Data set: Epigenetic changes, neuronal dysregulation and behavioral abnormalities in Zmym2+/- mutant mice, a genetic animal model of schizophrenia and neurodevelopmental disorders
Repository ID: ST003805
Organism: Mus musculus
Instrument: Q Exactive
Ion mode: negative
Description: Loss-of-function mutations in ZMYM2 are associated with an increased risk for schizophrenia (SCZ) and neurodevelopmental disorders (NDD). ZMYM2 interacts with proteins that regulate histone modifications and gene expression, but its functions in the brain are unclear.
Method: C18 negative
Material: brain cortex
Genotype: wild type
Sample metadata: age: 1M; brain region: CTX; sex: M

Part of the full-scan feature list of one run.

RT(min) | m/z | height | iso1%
19.79 | 92.025 | 5.8e5 | -
19.79 | 91.030 | 5.2e5 | -
19.79 | 132.057 | 4.3e5 | -
19.79 | 213.089 | 3.5e5 | -
19.79 | 171.067 | 3.4e5 | -
19.79 | 158.047 | 3.1e5 | -
19.79 | 149.989 | 5.8e5 | -
19.80 | 134.000 | 1.3e6 | -
19.81 | 136.891 | 5.3e5 | -
19.81 | 145.052 | 2.0e6 | 7
19.81 | 107.036 | 1.8e6 | -
19.81 | 130.041 | 1.6e6 | -
19.81 | 157.052 | 1.3e6 | -
19.81 | 146.011 | 1.2e6 | -
19.81 | 116.025 | 1.1e6 | -
19.81 | 150.991 | 1.1e6 | -
19.81 | 120.057 | 1.0e6 | -
19.81 | 172.063 | 9.5e5 | -
19.81 | 155.036 | 7.8e5 | -
19.81 | 118.041 | 7.2e5 | -
19.81 | 91.030 | 7.0e5 | -
19.81 | 92.025 | 6.7e5 | -
19.81 | 213.089 | 6.4e5 | -
19.81 | 141.020 | 6.1e5 | -
19.81 | 186.078 | 5.9e5 | -
19.81 | 117.021 | 5.0e5 | -
19.81 | 159.067 | 4.8e5 | -
19.81 | 118.005 | 4.6e5 | -
19.81 | 143.036 | 4.1e5 | -
19.81 | 198.078 | 4.1e5 | -
19.81 | 158.047 | 4.0e5 | -
19.81 | 89.014 | 3.7e5 | -
19.81 | 182.047 | 3.7e5 | -
19.81 | 196.062 | 3.4e5 | -
19.81 | 93.009 | 3.3e5 | -
19.81 | 225.089 | 3.3e5 | -
19.81 | 184.062 | 3.3e5 | -
19.81 | 120.020 | 3.3e5 | -
19.81 | 252.100 | 3.2e5 | -
19.81 | 170.047 | 3.0e5 | -
19.81 | 237.089 | 2.9e5 | -
19.81 | 211.074 | 2.9e5 | -
19.83 | 133.999 | 1.9e6 | -
19.83 | 123.056 | 4.6e5 | -
19.83 | 107.036 | 2.1e6 | -
19.83 | 134.895 | 1.9e6 | -
19.83 | 145.052 | 1.8e6 | -
19.83 | 130.041 | 1.4e6 | 5
19.83 | 83.025 | 1.3e6 | -
19.83 | 157.052 | 1.0e6 | 10
19.83 | 172.063 | 1.0e6 | 9
19.83 | 133.052 | 8.2e5 | -
19.83 | 110.008 | 7.3e5 | -
19.83 | 118.041 | 6.6e5 | -
19.83 | 171.067 | 6.2e5 | 12
19.83 | 132.057 | 5.9e5 | 8
19.83 | 213.089 | 5.8e5 | -
19.83 | 90.009 | 5.8e5 | -
19.83 | 186.078 | 5.4e5 | -
19.83 | 147.068 | 5.1e5 | 8
19.83 | 116.025 | 5.1e5 | -
19.83 | 159.067 | 4.8e5 | 10
19.83 | 92.025 | 4.6e5 | -
19.83 | 155.036 | 4.6e5 | -
19.83 | 91.030 | 4.3e5 | -
19.83 | 198.078 | 4.1e5 | -
19.83 | 121.052 | 3.6e5 | -
19.83 | 225.089 | 3.5e5 | -
19.83 | 158.047 | 3.0e5 | -
19.85 | 146.011 | 7.0e5 | -
19.86 | 155.036 | 3.0e5 | -
19.86 | 107.036 | 1.5e6 | -
19.86 | 145.052 | 9.2e5 | -
19.86 | 130.041 | 6.6e5 | -
19.88 | 146.011 | 7.9e5 | -
19.89 | 90.009 | 9.8e5 | -
19.89 | 116.025 | 4.4e5 | -
19.89 | 118.041 | 3.4e5 | -
19.89 | 92.025 | 2.9e5 | -
19.91 | 123.056 | 3.2e5 | -
19.92 | 131.036 | 2.4e6 | 6
19.92 | 133.999 | 1.4e6 | -
19.92 | 90.009 | 1.3e6 | -
19.92 | 145.052 | 1.3e6 | -
19.92 | 130.041 | 7.8e5 | -
19.92 | 146.011 | 7.7e5 | -
19.92 | 157.052 | 6.8e5 | -
19.92 | 116.025 | 6.0e5 | -
19.92 | 133.052 | 6.0e5 | -
19.92 | 172.063 | 5.4e5 | -
19.92 | 120.057 | 5.4e5 | -
19.92 | 92.025 | 5.1e5 | -
19.92 | 118.041 | 5.0e5 | -
19.92 | 91.030 | 4.8e5 | -
19.92 | 186.078 | 3.0e5 | -
19.95 | 90.009 | 5.9e5 | -
19.95 | 133.052 | 3.7e5 | -
19.96 | 120.057 | 4.0e5 | -
19.97 | 141.020 | 3.1e5 | -
19.98 | 107.036 | 2.3e6 | -
19.98 | 145.052 | 1.9e6 | -
19.98 | 90.010 | 1.8e6 | -
19.98 | 83.025 | 1.3e6 | -
19.98 | 130.041 | 9.6e5 | -
19.98 | 116.025 | 7.7e5 | -
19.98 | 92.025 | 6.4e5 | -
19.98 | 118.041 | 6.2e5 | -
19.98 | 107.037 | 1.1e6 | -
19.98 | 133.052 | 6.4e5 | -
19.98 | 149.988 | 5.3e5 | -
19.98 | 91.030 | 4.8e5 | -
19.99 | 117.021 | 6.7e5 | -
